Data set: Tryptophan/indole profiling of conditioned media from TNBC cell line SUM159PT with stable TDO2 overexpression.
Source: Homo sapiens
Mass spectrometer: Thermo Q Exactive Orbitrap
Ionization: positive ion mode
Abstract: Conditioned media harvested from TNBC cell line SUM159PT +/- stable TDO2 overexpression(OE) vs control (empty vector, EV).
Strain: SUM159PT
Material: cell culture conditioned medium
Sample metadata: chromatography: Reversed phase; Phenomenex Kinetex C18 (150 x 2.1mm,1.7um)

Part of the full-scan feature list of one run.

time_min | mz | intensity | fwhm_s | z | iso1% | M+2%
4.16 | 164.001 | 4.2e4 | 13 | - | - | -
4.16 | 212.985 | 3.4e4 | 6 | - | - | -
4.17 | 96.961 | 2.8e5 | 12 | - | - | -
4.17 | 161.003 | 8.8e4 | 16 | - | - | -
4.17 | 161.050 | 3.7e4 | 2 | - | - | -
4.17 | 193.999 | 2.9e4 | 4 | - | - | -
4.17 | 138.980 | 2.7e4 | 4 | - | - | -
4.17 | 191.996 | 3.2e4 | 6 | - | - | -
4.17 | 190.003 | 2.6e4 | 3 | - | - | -
4.18 | 606.919 | 2.0e5 | 24 | - | - | -
4.18 | 235.932 | 9.3e4 | 9 | - | - | -
4.18 | 121.971 | 4.9e4 | 12 | - | - | -
4.18 | 130.977 | 2.5e4 | 2 | - | - | -
4.18 | 115.964 | 5.9e5 | 3 | - | - | -
4.18 | 159.965 | 1.5e5 | 15 | - | - | -
4.18 | 172.993 | 4.6e4 | 9 | - | - | -
4.18 | 160.965 | 4.6e4 | 17 | - | - | -
4.18 | 131.035 | 4.0e4 | 4 | - | - | -
4.18 | 242.982 | 3.5e4 | 14 | - | - | -
4.18 | 99.515 | 3.5e4 | 7 | - | - | -
4.18 | 103.037 | 3.3e4 | 3 | - | - | -
4.18 | 113.518 | 3.3e4 | 3 | - | - | -
4.18 | 112.020 | 3.2e4 | 4 | - | - | -
4.18 | 70.958 | 2.9e4 | 8 | - | - | -
4.18 | 77.500 | 2.4e4 | 3 | - | - | -
4.19 | 145.929 | 5.2e4 | 14 | - | - | -
4.19 | 188.960 | 3.1e4 | 2 | - | - | -
4.19 | 199.180 | 2.8e4 | 4 | - | - | -
4.19 | 138.055 | 2.6e4 | 2 | - | - | -
4.20 | 72.937 | 1.8e5 | 20 | - | - | -
4.20 | 182.978 | 6.7e4 | 6 | - | - | -
4.20 | 68.993 | 3.8e5 | 4 | - | - | -
4.20 | 113.960 | 9.6e4 | 7 | - | - | -
4.20 | 96.515 | 3.9e4 | 5 | - | - | -
4.21 | 112.520 | 1.8e5 | 4 | - | - | -
4.21 | 174.034 | 3.2e4 | 2 | - | - | -
4.21 | 179.990 | 3.0e4 | 11 | - | - | -
4.21 | 115.050 | 2.7e4 | 3 | - | - | -
4.21 | 113.968 | 7.8e4 | 3 | - | - | -
4.21 | 199.996 | 3.0e4 | 2 | - | - | -
4.22 | 110.016 | 2.8e5 | 7 | - | - | -
4.22 | 94.546 | 1.7e5 | 9 | - | - | -
4.22 | 236.938 | 1.7e5 | 25 | - | - | -
4.22 | 227.011 | 4.4e4 | 12 | - | - | -
4.22 | 115.017 | 3.7e4 | 7 | - | - | -
4.22 | 129.959 | 2.8e4 | 8 | - | - | -
4.22 | 169.006 | 2.5e4 | 3 | - | - | -
4.22 | 78.999 | 2.4e4 | 1 | - | - | -
4.22 | 117.028 | 1.7e5 | 7 | - | - | -
4.22 | 237.431 | 7.0e4 | 16 | - | - | -
4.22 | 128.971 | 6.2e4 | 22 | - | - | -
4.22 | 184.485 | 3.8e4 | 7 | - | - | -
4.22 | 132.977 | 3.2e4 | 2 | - | - | -
4.22 | 101.011 | 3.1e4 | 2 | - | - | -
4.22 | 105.016 | 2.8e4 | 6 | - | - | -
4.24 | 113.960 | 9.3e4 | 6 | - | - | -
4.24 | 95.545 | 2.7e4 | 3 | - | - | -
4.24 | 114.558 | 7.3e4 | 3 | - | - | -
4.24 | 267.901 | 5.1e4 | 18 | - | - | -
4.24 | 110.031 | 4.0e4 | 6 | - | - | -
4.24 | 127.075 | 3.5e4 | 5 | - | - | -
4.24 | 190.003 | 2.6e4 | 3 | - | - | -
4.25 | 204.967 | 1.4e5 | 29 | - | - | -
4.25 | 110.009 | 5.2e4 | 4 | - | - | -
4.25 | 77.001 | 5.1e4 | 8 | - | - | -
4.25 | 143.107 | 2.9e4 | 6 | - | - | -
4.25 | 127.086 | 2.3e4 | 22 | - | - | -
4.26 | 77.999 | 5.9e5 | 33 | - | - | -
4.26 | 115.964 | 5.9e5 | 6 | - | - | -
4.26 | 68.993 | 3.8e5 | 2 | - | - | -
4.26 | 156.966 | 2.9e5 | 23 | - | - | -
4.26 | 304.891 | 1.4e5 | 19 | - | - | -
4.26 | 154.985 | 1.3e5 | 2 | - | - | -
4.26 | 230.982 | 1.1e5 | 13 | - | - | -
4.26 | 159.962 | 1.0e5 | 19 | - | - | -
4.26 | 276.896 | 9.9e4 | 21 | - | - | -
4.26 | 133.975 | 7.5e4 | 21 | - | - | -
4.26 | 287.888 | 7.1e4 | 8 | - | - | -
4.26 | 182.977 | 6.8e4 | 8 | - | - | -
4.26 | 183.985 | 6.8e4 | 4 | - | - | -
4.26 | 182.978 | 5.3e4 | 3 | - | - | -
4.26 | 114.961 | 4.9e4 | 17 | - | - | -
4.26 | 132.975 | 4.6e4 | 29 | - | - | -
4.26 | 174.976 | 4.4e4 | 17 | - | - | -
4.26 | 238.927 | 3.7e4 | 8 | - | - | -
4.26 | 158.968 | 3.7e4 | 3 | - | - | -
4.26 | 351.436 | 3.5e4 | 2 | - | - | -
4.26 | 318.886 | 3.3e4 | 4 | - | - | -
4.26 | 369.460 | 3.1e4 | 2 | - | - | -
4.26 | 191.956 | 3.1e4 | 4 | - | - | -
4.26 | 208.190 | 3.1e4 | 3 | - | - | -
4.26 | 101.011 | 3.0e4 | 7 | - | - | -
4.26 | 331.915 | 2.7e4 | 8 | - | - | -
4.26 | 202.029 | 2.6e4 | 6 | - | - | -
4.26 | 103.955 | 2.4e4 | 3 | - | - | -
4.26 | 94.547 | 8.9e4 | 2 | - | - | -
4.26 | 108.015 | 2.8e4 | 6 | - | - | -
4.27 | 124.041 | 4.9e4 | 9 | - | - | -
4.27 | 104.512 | 2.2e4 | 4 | - | - | -
4.28 | 99.015 | 2.5e4 | 4 | - | - | -
